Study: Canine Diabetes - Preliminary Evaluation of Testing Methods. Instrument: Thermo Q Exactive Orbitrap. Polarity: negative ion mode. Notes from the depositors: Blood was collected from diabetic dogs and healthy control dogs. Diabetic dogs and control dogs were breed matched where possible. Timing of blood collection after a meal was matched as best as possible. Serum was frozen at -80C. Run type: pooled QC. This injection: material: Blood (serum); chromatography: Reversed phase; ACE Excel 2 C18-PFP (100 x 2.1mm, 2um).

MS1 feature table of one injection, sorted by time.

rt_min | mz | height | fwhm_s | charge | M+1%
11.47 | 388.1131 | 1.5e5 | 2 | - | -
11.47 | 434.0965 | 9.7e4 | 3 | - | -
11.48 | 145.0518 | 1.4e5 | 8 | - | -
11.49 | 109.0406 | 2.4e5 | 8 | - | -
11.49 | 122.0361 | 1.4e5 | 5 | - | -
11.49 | 131.0362 | 1.0e5 | 8 | - | -
11.50 | 175.9594 | 1.1e5 | 67 | - | -
11.50 | 248.9801 | 5.7e5 | 3 | 1 | 5
11.50 | 294.9856 | 2.6e5 | 3 | 1 | 6
11.51 | 96.9693 | 2.2e5 | 75 | - | -
11.51 | 265.1420 | 1.4e5 | 2 | 1 | 16
11.51 | 146.9610 | 1.1e5 | 55 | - | -
11.51 | 89.0240 | 2.5e5 | 3 | - | -
11.51 | 110.0359 | 1.3e5 | 30 | - | -
11.51 | 136.0516 | 1.2e5 | 38 | - | -
11.52 | 255.1601 | 1.3e5 | 3 | 1 | 19
11.53 | 471.1544 | 2.1e5 | 2 | 1 | 22
11.53 | 797.3931 | 9.7e4 | 1 | 1 | 41
11.53 | 477.1714 | 1.7e5 | 2 | 1 | 25
11.56 | 158.9785 | 1.3e5 | 69 | - | -
11.57 | 88.9877 | 1.3e5 | 9 | - | -
11.58 | 242.9433 | 3.5e5 | 72 | - | -
11.59 | 164.9272 | 3.0e5 | 66 | 1 | 3
11.59 | 89.0240 | 2.5e5 | 116 | - | -
11.59 | 373.2230 | 1.1e5 | 3 | 1 | 17
11.60 | 213.1132 | 3.6e5 | 3 | 1 | 12
11.60 | 299.1862 | 1.5e5 | 2 | 1 | 18
11.60 | 510.2528 | 1.1e5 | 12 | - | -
11.64 | 255.1601 | 5.8e5 | 3 | 1 | 16
11.66 | 365.2098 | 1.4e5 | 4 | 1 | 21
11.66 | 279.1236 | 5.5e5 | 2 | 1 | 16
11.66 | 397.2206 | 3.2e5 | 4 | 1 | 22
11.66 | 253.1444 | 1.7e5 | 4 | 1 | 16
11.68 | 481.2806 | 4.0e5 | 2 | 1 | 29
11.69 | 329.1976 | 5.7e5 | 2 | 1 | 20
11.69 | 373.2229 | 1.7e5 | 2 | 1 | 23
11.69 | 369.1732 | 1.5e5 | 4 | 1 | 23
11.70 | 331.2498 | 1.1e5 | 2 | 1 | 22
11.71 | 180.8996 | 1.0e5 | 74 | - | -
11.72 | 399.2022 | 1.4e5 | 2 | 1 | 21
11.73 | 223.0611 | 2.2e5 | 2 | 1 | 13
11.74 | 369.1909 | 4.2e5 | 2 | 1 | 19
11.74 | 337.1788 | 1.9e5 | 2 | 1 | 17
11.75 | 92.0250 | 1.8e5 | 1 | - | -
11.75 | 485.1707 | 1.4e5 | 2 | 1 | 22
11.76 | 491.1875 | 1.4e5 | 2 | 1 | 26
11.76 | 507.2234 | 1.5e5 | 2 | 1 | 31
11.77 | 201.1496 | 2.4e5 | 2 | 1 | 13
11.77 | 215.1651 | 1.2e5 | 2 | 1 | 13
11.77 | 213.1132 | 1.1e5 | 3 | 1 | 12
11.77 | 311.1863 | 2.0e5 | 2 | 1 | 22
11.78 | 193.0869 | 1.0e5 | 2 | 1 | 12
11.78 | 399.2023 | 2.3e5 | 2 | 1 | 22
11.79 | 425.1818 | 4.6e5 | 2 | 1 | 24
11.80 | 445.2443 | 1.5e5 | 5 | 1 | 25
11.80 | 253.1444 | 1.3e5 | 2 | 1 | 16
11.81 | 325.2018 | 1.2e5 | 2 | 1 | 20
11.84 | 257.1758 | 1.1e5 | 3 | 1 | 13
11.84 | 301.2020 | 2.6e5 | 2 | 1 | 17
11.84 | 187.1339 | 1.4e5 | 10 | - | -
11.85 | 287.2227 | 2.3e5 | 2 | 1 | 20
11.86 | 92.0250 | 2.1e5 | 17 | 1 | 5
11.86 | 341.1967 | 6.9e5 | 2 | 1 | 21
11.86 | 207.1389 | 1.8e5 | 3 | 1 | 13
11.86 | 425.1818 | 1.4e5 | 2 | 1 | 24
11.87 | 347.1613 | 1.2e5 | 2 | 1 | 21
11.87 | 201.9912 | 1.6e5 | 4 | 1 | 9
11.88 | 331.2491 | 1.2e5 | 2 | 1 | 19
11.90 | 307.1549 | 9.6e4 | 3 | 1 | 19
11.91 | 104.9537 | 1.9e5 | 73 | - | -
11.92 | 102.9566 | 4.9e5 | 73 | - | -
11.92 | 119.9470 | 1.9e5 | 62 | - | -
11.93 | 401.2179 | 2.4e5 | 2 | 1 | 24
11.94 | 373.2229 | 1.0e5 | 2 | 1 | 23
11.95 | 235.1339 | 1.0e5 | 2 | 1 | 18
11.96 | 314.1609 | 3.1e5 | 2 | 1 | 18
11.96 | 240.0877 | 1.7e5 | 2 | - | -
11.96 | 197.0818 | 9.6e4 | 2 | - | -
11.96 | 413.2181 | 1.6e5 | 6 | 1 | 21
11.97 | 309.0744 | 3.9e5 | 2 | 1 | 18
11.98 | 512.2685 | 1.1e5 | 12 | - | -
12.00 | 257.1758 | 2.2e5 | 2 | 1 | 18
12.01 | 309.1707 | 4.2e5 | 3 | 1 | 20
12.01 | 434.2197 | 2.4e5 | 2 | 1 | 25
12.03 | 315.2175 | 7.7e5 | 2 | 1 | 18
12.04 | 213.1496 | 2.6e5 | 2 | 1 | 15
12.05 | 196.0250 | 1.1e5 | 63 | - | -
12.05 | 343.2124 | 3.3e5 | 2 | 1 | 21
12.06 | 499.1864 | 1.2e5 | 3 | 1 | 29
12.07 | 505.2030 | 1.5e5 | 3 | 1 | 26
12.07 | 451.2106 | 1.2e5 | 3 | - | -
12.07 | 244.9080 | 2.3e5 | 7 | 1 | 13
12.10 | 341.1966 | 1.3e5 | 2 | 1 | 20
12.10 | 185.0970 | 2.1e5 | 2 | 1 | 14
12.10 | 297.0741 | 1.8e5 | 2 | 1 | 17
12.10 | 229.0868 | 1.6e5 | 2 | 1 | 17
12.11 | 170.0736 | 9.9e4 | 2 | 1 | 15
12.11 | 361.1631 | 4.5e5 | 2 | 1 | 20
12.11 | 329.1524 | 1.8e5 | 2 | 1 | 17
12.11 | 236.1055 | 1.7e5 | 2 | 1 | 13
12.11 | 221.1543 | 1.3e5 | 2 | 1 | 19
12.15 | 343.2125 | 1.7e5 | 2 | 1 | 20
12.16 | 248.9603 | 1.8e5 | 73 | - | -
12.16 | 269.1757 | 1.4e5 | 2 | 1 | 14
12.18 | 180.9730 | 3.6e5 | 73 | - | -
12.19 | 207.1389 | 2.8e5 | 4 | 1 | 15
12.20 | 129.9758 | 2.8e5 | 59 | - | -
12.22 | 227.1288 | 2.9e5 | 3 | 1 | 14
12.27 | 437.2908 | 1.2e5 | 2 | 1 | 30
12.30 | 92.0250 | 2.0e5 | 29 | 1 | 5
12.31 | 441.2493 | 3.2e5 | 2 | 1 | 27
12.32 | 415.2337 | 1.2e5 | 2 | 1 | 26
12.33 | 435.2962 | 3.0e5 | 2 | 1 | 24
12.33 | 136.8947 | 1.0e5 | 68 | - | -
12.34 | 425.2678 | 1.1e5 | 2 | 1 | 22
12.36 | 197.9631 | 1.2e5 | 62 | - | -
12.37 | 451.2313 | 7.5e5 | 2 | 1 | 23
12.39 | 391.2853 | 1.6e5 | 2 | 1 | 32
12.39 | 437.2908 | 1.3e5 | 2 | 1 | 34
12.40 | 179.0713 | 1.5e5 | 3 | - | -
12.40 | 146.9660 | 2.1e5 | 62 | - | -
12.42 | 309.1707 | 2.4e5 | 5 | 1 | 19
12.42 | 378.2413 | 1.0e5 | 2 | 1 | 24
12.42 | 277.1806 | 9.6e4 | 2 | 1 | 14
12.44 | 473.2755 | 1.4e5 | 2 | 1 | 22
12.48 | 271.1915 | 1.0e5 | 2 | 1 | 21
12.48 | 227.1288 | 3.4e5 | 2 | 1 | 12
12.48 | 498.2625 | 1.1e5 | 2 | 1 | 30
12.51 | 190.9284 | 6.6e5 | 125 | - | -
12.51 | 309.1707 | 3.9e5 | 2 | 1 | 19
12.51 | 439.2334 | 1.7e5 | 2 | 1 | 31
12.52 | 488.2378 | 1.0e5 | 4 | 1 | 26
12.53 | 437.2404 | 1.6e5 | 3 | 1 | 25
12.53 | 785.4739 | 2.2e5 | 2 | 1 | 50
12.53 | 225.1496 | 1.0e5 | 2 | 1 | 14
12.55 | 586.3150 | 1.0e5 | 2 | 1 | 38
12.56 | 512.2993 | 7.4e5 | 3 | 1 | 26
12.56 | 121.9047 | 9.9e4 | 17 | - | -
12.58 | 191.1077 | 5.2e5 | 3 | 1 | 13
12.58 | 163.8974 | 4.4e5 | 18 | - | -
12.58 | 165.8944 | 1.5e5 | 18 | - | -
12.60 | 119.9075 | 3.1e5 | 18 | - | -
12.61 | 307.1163 | 1.0e5 | 2 | 1 | 17
12.62 | 92.0250 | 1.8e5 | 7 | - | -
12.65 | 538.3150 | 1.1e5 | 3 | 1 | 27
12.65 | 146.9659 | 1.8e5 | 25 | - | -
12.65 | 119.9470 | 1.6e5 | 26 | - | -
12.66 | 257.0486 | 2.3e5 | 2 | 1 | 19
12.66 | 562.3147 | 1.6e5 | 2 | 1 | 33
12.66 | 276.0224 | 1.5e5 | 2 | 1 | 20
12.66 | 286.0512 | 2.2e5 | 2 | 1 | 21
12.67 | 92.0250 | 1.6e5 | 5 | - | -
12.68 | 586.3148 | 2.6e5 | 2 | 1 | 36
12.69 | 329.2332 | 3.5e5 | 2 | 1 | 24
12.69 | 92.0066 | 2.3e5 | 47 | - | -
12.70 | 368.9762 | 3.6e5 | 5 | - | -
12.70 | 543.1899 | 2.8e5 | 2 | 1 | 36
12.70 | 526.1872 | 1.7e5 | 2 | 1 | 23
12.70 | 153.8685 | 1.4e5 | 2 | - | -
12.70 | 909.5197 | 1.4e5 | 2 | 1 | 44
12.70 | 527.2215 | 1.0e5 | 2 | - | -
12.70 | 315.2539 | 4.1e5 | 2 | 1 | 21
12.70 | 479.2415 | 2.9e5 | 2 | 1 | 27
12.70 | 533.2338 | 2.1e5 | 2 | 1 | 22
12.70 | 412.9664 | 7.3e5 | 5 | 1 | 10
12.70 | 343.9946 | 9.8e4 | 159 | - | -
12.72 | 562.3149 | 1.2e5 | 3 | 1 | 30
12.73 | 239.1288 | 1.5e5 | 3 | 1 | 13
12.73 | 286.1448 | 2.9e5 | 3 | 1 | 18
12.77 | 361.1631 | 6.4e5 | 2 | 1 | 21
12.77 | 393.1008 | 1.8e5 | 2 | 1 | 31
12.77 | 112.9986 | 1.5e5 | 10 | - | -
12.77 | 329.1522 | 1.3e5 | 2 | 1 | 16
12.79 | 92.0250 | 1.6e5 | 11 | - | -
12.79 | 449.2543 | 1.4e5 | 2 | 1 | 34
12.80 | 313.0784 | 4.1e5 | 2 | 1 | 26
12.81 | 129.9758 | 2.2e5 | 50 | - | -
12.82 | 96.9693 | 1.6e5 | 21 | - | -
12.88 | 476.2781 | 4.2e5 | 2 | 1 | 24
12.89 | 112.9986 | 1.5e5 | 3 | - | -
12.91 | 118.9237 | 1.1e5 | 35 | - | -
12.93 | 524.2780 | 3.6e5 | 2 | 1 | 32
12.94 | 249.1130 | 1.4e5 | 2 | 1 | 18
12.94 | 263.1651 | 1.3e5 | 3 | 1 | 20
12.95 | 351.2306 | 1.4e5 | 2 | 1 | 24
12.96 | 383.2413 | 3.0e5 | 2 | 1 | 25
12.98 | 501.3072 | 2.4e5 | 3 | 1 | 32
12.98 | 632.3180 | 1.5e5 | 3 | 1 | 35
12.99 | 295.1549 | 2.9e5 | 2 | 1 | 16
13.00 | 165.8944 | 2.0e5 | 63 | - | -
13.00 | 612.3305 | 1.6e5 | 2 | 1 | 36
13.00 | 112.9986 | 1.5e5 | 22 | - | -
13.03 | 457.2808 | 5.7e5 | 2 | 1 | 28
13.05 | 500.2783 | 7.0e5 | 2 | 1 | 27
13.05 | 524.2780 | 3.3e5 | 2 | 1 | 28
13.06 | 526.3152 | 2.7e5 | 3 | 1 | 31
13.07 | 231.0215 | 7.5e5 | 2 | 1 | 15
13.07 | 385.0458 | 1.5e5 | 2 | 1 | 18
13.08 | 96.9693 | 1.4e5 | 3 | - | -
13.09 | 90.9332 | 9.9e4 | 38 | - | -
13.11 | 119.9075 | 4.5e5 | 65 | - | -
13.11 | 265.1477 | 4.1e5 | 9 | 1 | 16
13.11 | 612.3304 | 3.8e5 | 2 | 1 | 36
13.12 | 656.3180 | 1.5e5 | 3 | 1 | 33
13.12 | 174.9260 | 1.1e5 | 14 | - | -
13.13 | 632.3180 | 4.9e5 | 3 | 1 | 37
13.13 | 554.3017 | 3.5e5 | 3 | 1 | 30
13.13 | 636.2609 | 2.7e5 | 3 | 1 | 46
13.13 | 121.9046 | 1.5e5 | 65 | - | -
13.13 | 504.3040 | 1.0e5 | 3 | 1 | 37
13.13 | 526.2917 | 9.8e4 | 2 | 1 | 29
13.13 | 163.8973 | 6.0e5 | 66 | - | -
13.13 | 92.0066 | 2.2e5 | 48 | - | -
13.15 | 92.0250 | 1.7e5 | 13 | - | -
13.16 | 297.1527 | 1.7e5 | 24 | 1 | 21
13.16 | 96.9693 | 1.2e5 | 4 | - | -
13.18 | 224.0927 | 2.8e5 | 2 | 1 | 14
13.19 | 266.1032 | 9.8e4 | 2 | - | -
13.23 | 119.9469 | 1.0e5 | 23 | - | -
13.23 | 92.0250 | 1.6e5 | 9 | - | -
13.23 | 277.1807 | 2.4e5 | 2 | 1 | 19
13.25 | 146.9659 | 1.2e5 | 22 | - | -
13.25 | 96.9693 | 1.4e5 | 7 | - | -
13.27 | 313.2384 | 1.0e5 | 3 | 1 | 24
13.28 | 107.0361 | 2.3e5 | 5 | - | -
13.28 | 109.0406 | 2.2e5 | 1 | - | -
13.29 | 118.9268 | 4.2e5 | 24 | - | -
13.33 | 590.3460 | 1.6e5 | 3 | 1 | 33
13.33 | 96.9693 | 1.2e5 | 5 | - | -
13.33 | 614.3458 | 1.0e5 | 3 | 1 | 43
13.34 | 300.0668 | 9.8e4 | 3 | 1 | 21
13.37 | 471.2963 | 3.7e5 | 2 | 1 | 26
13.37 | 96.9693 | 1.1e5 | 3 | - | -
13.38 | 608.3179 | 2.1e5 | 3 | 1 | 30
13.38 | 530.3020 | 1.5e5 | 3 | 1 | 23
13.38 | 612.2608 | 1.5e5 | 3 | 1 | 40
13.38 | 269.1310 | 1.6e5 | 44 | - | -
13.40 | 102.9331 | 1.7e5 | 89 | - | -
13.43 | 96.9693 | 1.1e5 | 3 | - | -
13.44 | 452.2782 | 5.7e5 | 3 | 1 | 24
13.46 | 478.2938 | 1.4e5 | 2 | 1 | 28
13.46 | 174.8870 | 1.2e5 | 25 | - | -
13.47 | 590.3460 | 5.5e5 | 3 | 1 | 36
13.47 | 92.0250 | 1.8e5 | 10 | - | -
13.47 | 96.9693 | 1.0e5 | 2 | - | -
13.49 | 92.0249 | 1.7e5 | 2 | - | -
13.51 | 96.9693 | 1.1e5 | 45 | - | -
13.52 | 309.1738 | 1.0e5 | 9 | - | -
13.54 | 345.1317 | 1.4e5 | 2 | 1 | 20
13.54 | 107.0441 | 1.1e5 | 2 | - | -
13.55 | 530.3021 | 6.7e5 | 4 | 1 | 31
13.55 | 480.3037 | 2.5e5 | 4 | 1 | 32
13.55 | 680.2484 | 1.1e5 | 5 | - | -
13.55 | 676.3063 | 1.1e5 | 4 | - | -
13.55 | 147.9268 | 1.0e5 | 61 | - | -
13.56 | 688.2610 | 1.1e5 | 4 | - | -
13.56 | 129.9363 | 6.6e5 | 10 | - | -
13.57 | 613.2630 | 3.6e5 | 4 | 1 | 29
13.58 | 92.0250 | 1.9e5 | 10 | - | -
13.58 | 529.3384 | 4.3e5 | 2 | 1 | 31
13.59 | 566.3461 | 4.5e5 | 3 | 1 | 31
13.60 | 112.9986 | 1.3e5 | 8 | - | -
13.63 | 478.2937 | 5.9e5 | 2 | 1 | 28
13.63 | 102.9328 | 1.6e5 | 3 | - | -
13.66 | 231.9315 | 3.7e5 | 180 | - | -
13.69 | 99.9254 | 2.9e5 | 67 | - | -
13.70 | 311.1685 | 3.9e5 | 28 | - | -
13.70 | 116.8952 | 9.9e4 | 18 | - | -
13.74 | 187.9418 | 1.0e5 | 144 | - | -
13.75 | 107.0360 | 3.0e5 | 12 | - | -
13.75 | 638.2765 | 2.6e5 | 4 | 1 | 45
13.75 | 109.0406 | 2.5e5 | 21 | - | -
13.75 | 110.0359 | 1.5e5 | 17 | - | -
13.75 | 130.0410 | 1.3e5 | 16 | - | -
13.75 | 131.0363 | 1.2e5 | 8 | - | -
13.75 | 122.0360 | 1.0e5 | 4 | - | -
13.75 | 163.0625 | 1.0e5 | 7 | - | -
13.75 | 634.3336 | 2.4e5 | 4 | 1 | 30
13.75 | 556.3172 | 1.7e5 | 3 | - | -
13.75 | 145.0517 | 1.7e5 | 10 | - | -
13.75 | 136.0515 | 1.2e5 | 7 | - | -
13.78 | 526.3511 | 1.4e5 | 4 | 1 | 32
13.83 | 98.9389 | 1.8e5 | 47 | - | -
13.84 | 102.9328 | 1.8e5 | 17 | - | -
13.88 | 92.0066 | 2.1e5 | 25 | - | -
13.89 | 116.9622 | 1.0e5 | 20 | - | -
13.89 | 112.9986 | 1.3e5 | 16 | - | -
13.90 | 165.0407 | 6.2e5 | 2 | - | -
13.90 | 116.8956 | 1.0e5 | 5 | - | -
13.91 | 116.9622 | 1.1e5 | 6 | 1 | 9
13.96 | 99.9254 | 3.0e5 | 9 | - | -
13.98 | 554.3454 | 1.1e5 | 4 | 1 | 33
13.99 | 99.9253 | 3.0e5 | 2 | - | -
13.99 | 189.9314 | 1.9e5 | 200 | - | -
14.00 | 116.8945 | 1.1e5 | 7 | - | -
14.05 | 98.9389 | 1.9e5 | 14 | - | -
14.05 | 116.8945 | 1.0e5 | 3 | 1 | 13
14.06 | 145.9416 | 1.4e5 | 179 | - | -
14.06 | 99.9254 | 3.3e5 | 7 | - | -
14.08 | 554.3460 | 2.4e5 | 4 | - | -
14.10 | 671.4012 | 1.3e5 | 2 | 1 | 42
14.11 | 116.8958 | 1.2e5 | 4 | - | -
14.13 | 102.9326 | 1.8e5 | 22 | - | -
14.13 | 112.9986 | 1.3e5 | 11 | - | -
14.13 | 299.2589 | 1.2e5 | 2 | - | -
14.15 | 361.2052 | 1.6e5 | 2 | 1 | 19
14.15 | 92.0250 | 2.3e5 | 33 | - | -
14.18 | 116.9623 | 1.2e5 | 4 | - | -
14.19 | 271.2278 | 1.2e5 | 2 | 1 | 19
14.19 | 212.9107 | 1.2e5 | 63 | - | -
14.21 | 98.9389 | 2.0e5 | 5 | - | -
14.21 | 116.9619 | 1.2e5 | 5 | - | -
14.23 | 116.8948 | 1.2e5 | 4 | - | -
14.25 | 299.2589 | 2.8e5 | 2 | 1 | 20
14.26 | 325.1840 | 3.1e5 | 31 | - | -
14.26 | 159.9390 | 1.8e5 | 100 | - | -
14.27 | 89.0240 | 1.2e5 | 55 | - | -
14.27 | 116.8947 | 1.2e5 | 2 | - | -
14.28 | 161.9352 | 1.2e5 | 114 | - | -
14.28 | 160.9353 | 7.0e5 | 125 | - | -
14.28 | 99.9254 | 3.1e5 | 13 | - | -
14.29 | 199.8508 | 1.1e5 | 119 | - | -
14.31 | 293.1786 | 1.6e5 | 11 | 1 | 17
14.32 | 116.9619 | 1.2e5 | 4 | - | -
14.32 | 112.9986 | 1.2e5 | 5 | - | -
14.33 | 299.2589 | 2.1e5 | 3 | - | -
14.35 | 116.9620 | 1.2e5 | 2 | - | -
14.35 | 99.9253 | 3.1e5 | 1 | - | -
14.36 | 894.5479 | 1.2e5 | 97 | 1 | 56
14.37 | 116.8950 | 1.2e5 | 4 | - | -
14.37 | 98.9389 | 2.1e5 | 24 | - | -
14.38 | 102.9325 | 2.0e5 | 85 | - | -
14.38 | 116.9619 | 1.2e5 | 4 | - | -
14.38 | 112.9986 | 1.1e5 | 4 | - | -
14.39 | 828.5713 | 5.2e5 | 117 | - | -
14.39 | 169.8340 | 1.1e5 | 95 | - | -
14.39 | 162.9309 | 1.8e5 | 147 | - | -
14.40 | 99.9253 | 3.1e5 | 2 | - | -
14.43 | 99.9253 | 3.1e5 | 2 | - | -
14.46 | 568.3616 | 5.5e5 | 4 | 1 | 32
14.48 | 480.3094 | 6.0e5 | 3 | 1 | 28
14.49 | 99.9253 | 3.1e5 | 8 | - | -
14.52 | 898.4917 | 2.1e5 | 98 | - | -
14.52 | 92.0066 | 2.1e5 | 126 | - | -
14.52 | 829.5767 | 1.9e5 | 117 | - | -
14.53 | 803.5639 | 3.0e5 | 121 | - | -
14.53 | 850.5606 | 1.1e5 | 100 | - | -
14.54 | 112.9986 | 1.2e5 | 14 | - | -
14.58 | 299.2589 | 7.0e5 | 2 | 1 | 19
14.58 | 699.4323 | 2.6e5 | 2 | 1 | 39
14.59 | 99.9253 | 3.1e5 | 3 | - | -
14.64 | 636.3493 | 2.5e5 | 4 | 1 | 34
14.64 | 640.2922 | 5.3e5 | 4 | 1 | 41
14.64 | 99.9253 | 2.9e5 | 2 | - | -
14.64 | 558.3331 | 1.9e5 | 4 | 1 | 31
14.66 | 83.0246 | 5.7e5 | 7 | 1 | 4
14.66 | 107.0441 | 1.7e5 | 8 | - | -
14.66 | 122.0360 | 1.4e5 | 8 | - | -
14.66 | 163.0625 | 1.3e5 | 2 | - | -
14.69 | 99.9254 | 3.3e5 | 7 | - | -
14.70 | 116.9619 | 1.3e5 | 17 | - | -
14.71 | 116.8967 | 1.2e5 | 3 | - | -
14.72 | 112.9986 | 1.1e5 | 4 | - | -
14.72 | 299.2589 | 1.2e5 | 3 | 1 | 22
14.73 | 116.9633 | 1.2e5 | 6 | - | -
14.74 | 899.4948 | 1.3e5 | 88 | - | -
14.78 | 112.9986 | 1.1e5 | 37 | - | -
14.79 | 339.1996 | 9.9e4 | 19 | - | -
14.80 | 99.9254 | 3.1e5 | 7 | - | -
14.81 | 240.0595 | 1.5e5 | 3 | - | -
14.82 | 239.0594 | 7.8e5 | 3 | - | -
14.82 | 165.0407 | 1.9e5 | 3 | - | -
14.82 | 116.9635 | 1.3e5 | 13 | - | -
14.90 | 98.9389 | 1.9e5 | 27 | - | -
14.94 | 99.9254 | 3.2e5 | 5 | - | -
14.97 | 99.9253 | 3.2e5 | 2 | - | -
14.97 | 153.8684 | 1.4e5 | 101 | - | -
14.97 | 155.8656 | 9.6e4 | 38 | - | -
15.01 | 117.0599 | 1.1e5 | 2 | - | -
15.01 | 116.8947 | 1.4e5 | 47 | - | -
15.01 | 116.7955 | 1.1e5 | 2 | - | -
15.02 | 91.0297 | 1.2e5 | 24 | - | -
15.02 | 99.9253 | 3.3e5 | 2 | - | -
15.06 | 132.0566 | 1.3e5 | 5 | - | -
15.08 | 99.9254 | 3.4e5 | 11 | - | -
15.08 | 271.2277 | 1.4e5 | 3 | - | -
15.12 | 98.9389 | 1.9e5 | 19 | - | -
15.14 | 924.5068 | 1.3e5 | 76 | - | -
15.15 | 109.0406 | 4.0e5 | 6 | - | -
15.15 | 157.0518 | 1.5e5 | 1 | - | -
15.15 | 121.0520 | 1.2e5 | 5 | - | -
15.16 | 90.0093 | 1.3e5 | 1 | - | -
15.18 | 116.8946 | 1.5e5 | 16 | - | -
15.19 | 805.5787 | 1.7e5 | 125 | - | -
15.20 | 92.0250 | 3.4e5 | 66 | - | -
15.23 | 116.9634 | 1.4e5 | 7 | - | -
15.24 | 99.9253 | 3.1e5 | 6 | - | -
15.28 | 145.0518 | 3.5e5 | 1 | 1 | 8
15.28 | 131.0364 | 3.1e5 | 1 | - | -
15.28 | 120.0566 | 2.3e5 | 3 | - | -
